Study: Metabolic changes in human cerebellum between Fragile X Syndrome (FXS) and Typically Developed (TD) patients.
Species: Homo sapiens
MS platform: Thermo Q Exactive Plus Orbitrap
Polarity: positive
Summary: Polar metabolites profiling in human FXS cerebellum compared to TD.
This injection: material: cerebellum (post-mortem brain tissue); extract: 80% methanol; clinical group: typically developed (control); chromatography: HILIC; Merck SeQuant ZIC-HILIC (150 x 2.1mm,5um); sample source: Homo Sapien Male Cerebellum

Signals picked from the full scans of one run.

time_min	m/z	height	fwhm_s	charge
2.42	284.207	5.7e4	16	-
2.42	138.055	5.7e4	13	-
2.42	328.223	5.5e4	7	-
2.42	204.069	5.3e4	12	-
2.42	166.086	5.0e4	19	-
2.42	512.198	5.0e4	6	-
2.42	699.245	4.7e4	12	-
2.42	838.466	4.4e4	9	2
2.42	167.107	3.9e4	91	-
2.42	288.013	3.2e4	40	-
2.42	244.155	2.3e4	12	-
2.45	548.540	2.1e5	7	1
2.45	204.123	2.0e5	6	-
2.45	245.150	1.8e5	6	-
2.45	566.551	1.6e5	9	1
2.45	454.155	1.6e5	9	-
2.45	204.087	1.5e5	9	-
2.45	229.155	1.1e5	7	-
2.45	337.108	1.1e5	6	-
2.45	304.158	1.0e5	6	-
2.45	928.006	9.9e4	7	2
2.45	121.029	9.8e4	7	-
2.45	158.118	9.4e4	9	-
2.45	220.096	8.6e4	7	-
2.45	576.571	8.5e4	7	1
2.45	583.198	7.9e4	10	-
2.45	263.140	7.0e4	9	-
2.45	316.103	6.8e4	7	-
2.45	594.582	6.4e4	7	1
2.45	890.655	6.1e4	16	1
2.45	910.487	6.0e4	7	2
2.45	756.634	4.8e4	7	-
2.45	584.561	4.3e4	6	-
2.45	212.149	4.2e4	18	-
2.45	73.137	4.0e4	6	-
2.45	256.082	3.6e4	6	-
2.45	126.055	3.6e4	10	-
2.45	872.644	3.5e4	7	-
2.45	283.165	3.1e4	12	-
2.45	84.045	3.0e4	19	-
2.45	421.200	2.7e4	6	-
2.45	309.129	2.6e4	6	-
2.47	186.113	1.7e5	31	-
2.47	212.085	1.1e5	48	-
2.47	948.330	8.0e4	10	1
2.47	942.520	6.7e4	9	2
2.47	126.091	6.3e4	18	-
2.47	950.535	4.8e4	10	2
2.47	243.134	4.7e4	12	-
2.47	286.201	3.9e4	16	-
2.47	133.086	3.5e4	10	-
2.47	212.081	3.1e4	22	-
2.47	246.134	2.8e4	18	-
2.47	343.189	2.6e4	12	-
2.49	212.085	1.6e5	29	-
2.49	215.978	1.2e5	10	-
2.49	190.107	1.1e5	26	-
2.49	212.105	6.9e4	18	-
2.49	215.094	5.2e4	45	-
2.49	608.312	4.7e4	9	-
2.49	134.064	3.9e4	158	-
2.49	133.097	3.8e4	146	-
2.49	215.158	3.5e4	75	-
2.49	501.167	3.4e4	9	-
2.49	486.292	3.2e4	13	-
2.52	214.099	9.6e4	83	-
2.52	134.081	5.5e4	63	-
2.52	142.098	4.0e4	83	-
2.52	218.139	4.0e4	40	-
2.52	174.149	3.9e4	18	-
2.52	212.109	3.6e4	23	-
2.52	154.086	3.5e4	32	-
2.52	129.055	3.4e4	78	-
2.54	106.053	3.5e4	140	-
2.54	116.962	2.7e4	15	-
2.54	150.027	2.2e4	25	-
2.54	89.073	2.2e4	31	-
2.54	117.066	1.9e4	18	-
2.57	98.097	2.0e5	245	-
2.57	115.095	4.0e4	20	-
2.57	112.018	4.0e4	15	-
2.57	180.067	2.9e4	22	-
2.57	189.122	2.8e4	31	-
2.57	187.108	2.8e4	53	-
2.57	126.103	2.6e4	19	-
2.57	84.064	2.4e4	9	-
2.57	134.071	2.4e4	6	-
2.57	360.180	2.0e4	13	-
2.59	686.201	3.0e4	16	-
2.59	206.067	2.9e4	18	-
2.59	370.234	1.9e4	15	-
2.59	242.284	1.8e4	9	-
2.62	137.071	7.5e4	12	-
2.62	164.067	2.8e4	18	-
2.62	182.190	2.8e4	47	-
2.62	328.296	2.6e4	20	-
2.62	304.300	2.5e4	29	-
2.62	137.025	2.3e4	16	-
2.64	123.041	5.1e4	79	-
2.64	334.172	4.0e4	79	-
2.64	227.106	3.9e4	10	-
2.64	300.195	3.6e4	70	-
2.64	164.107	2.5e4	34	-
2.64	97.040	2.2e4	23	-
2.67	121.040	3.5e4	12	-
2.67	423.183	3.3e4	16	-
2.67	221.074	2.8e4	63	-
2.69	110.060	2.3e5	12	-
2.69	260.186	5.6e4	41	-
2.69	197.129	5.2e4	10	-
2.69	125.082	3.9e4	129	-
2.69	134.118	3.6e4	59	-
2.69	200.013	2.5e4	34	-
2.69	153.102	2.2e4	12	-
2.69	200.165	2.2e4	23	-
2.71	314.181	1.1e5	15	-
2.71	153.068	4.1e4	6	-
2.71	174.113	3.3e4	114	-
2.71	140.082	2.8e4	25	-
2.71	165.102	2.8e4	12	-
2.71	206.083	2.8e4	23	-
2.71	180.138	2.1e4	12	-
2.71	548.291	2.0e4	19	-
2.71	150.113	2.0e4	7	-
2.74	154.134	3.7e4	59	-
2.74	164.054	3.5e4	23	-
2.74	140.107	3.4e4	159	-
2.74	138.091	2.9e4	22	-
2.74	137.107	2.8e4	40	-
2.74	610.576	2.7e4	9	-
2.74	103.087	2.6e4	18	-
2.74	231.134	2.6e4	78	-
2.74	796.736	2.3e4	10	-
2.74	150.091	2.2e4	32	-
2.76	200.237	3.1e4	101	-
2.76	686.201	3.0e4	12	-
2.79	98.985	3.5e4	50	-
2.79	753.518	2.9e4	25	-
2.79	155.107	2.7e4	7	-
2.79	151.087	2.5e4	22	-
2.79	300.202	2.3e4	9	-
2.79	183.102	2.0e4	13	-
2.81	124.087	6.2e4	32	-
2.81	144.102	3.6e4	41	-
2.81	156.158	2.9e4	32	-
2.81	180.159	2.4e4	22	-
2.81	130.106	2.1e4	34	-
2.81	505.509	2.1e4	18	-
2.81	170.129	1.8e4	9	-
2.84	233.165	2.1e5	16	1
2.84	249.160	1.3e5	20	-
2.84	512.416	3.9e4	117	-
2.84	172.146	2.8e4	34	-
2.84	316.175	2.6e4	89	-
2.84	128.071	2.5e4	37	-
2.84	377.229	2.4e4	23	-
2.84	212.165	2.3e4	25	-
2.84	133.101	2.3e4	13	-
2.84	121.040	2.2e4	16	-
2.86	168.123	6.3e4	20	-
2.86	89.060	4.2e4	18	-
2.86	522.597	3.5e4	121	-
2.86	290.269	2.9e4	26	-
2.86	669.621	2.7e4	41	-
2.86	252.049	2.7e4	34	-
2.86	448.363	2.3e4	10	-
2.88	286.144	1.4e5	19	1
2.88	853.804	3.3e4	48	-
2.88	850.783	2.5e4	15	-
2.88	310.141	2.3e4	12	-
2.88	308.279	1.9e4	9	-
2.91	163.062	4.2e4	28	-
2.91	344.228	2.9e4	19	-
2.91	878.815	2.3e4	19	-
2.91	225.123	2.0e4	16	-
2.93	153.139	3.3e4	29	-
2.93	639.611	3.3e4	82	-
2.93	79.042	2.1e4	29	-
2.96	469.025	3.2e4	13	-
2.96	202.144	2.0e4	19	-
2.96	139.087	1.9e4	13	-
2.98	355.011	1.1e5	12	-
2.98	296.044	9.8e4	18	-
2.98	400.069	7.1e4	12	-
2.98	402.065	4.1e4	10	-
2.98	183.113	3.0e4	20	-
2.98	297.058	3.0e4	61	-
2.98	295.062	2.9e4	7	-
2.98	294.227	2.2e4	42	-
2.98	294.206	2.1e4	7	-
2.98	168.102	1.9e4	23	-
3.01	464.031	1.7e5	13	1
3.01	221.017	5.9e4	16	-
3.01	357.007	5.6e4	13	-
3.01	359.024	4.6e4	13	-
3.01	262.088	4.6e4	13	-
3.01	298.042	4.3e4	16	-
3.01	468.389	3.6e4	129	-
3.01	186.185	3.0e4	53	-
3.01	201.160	2.7e4	13	-
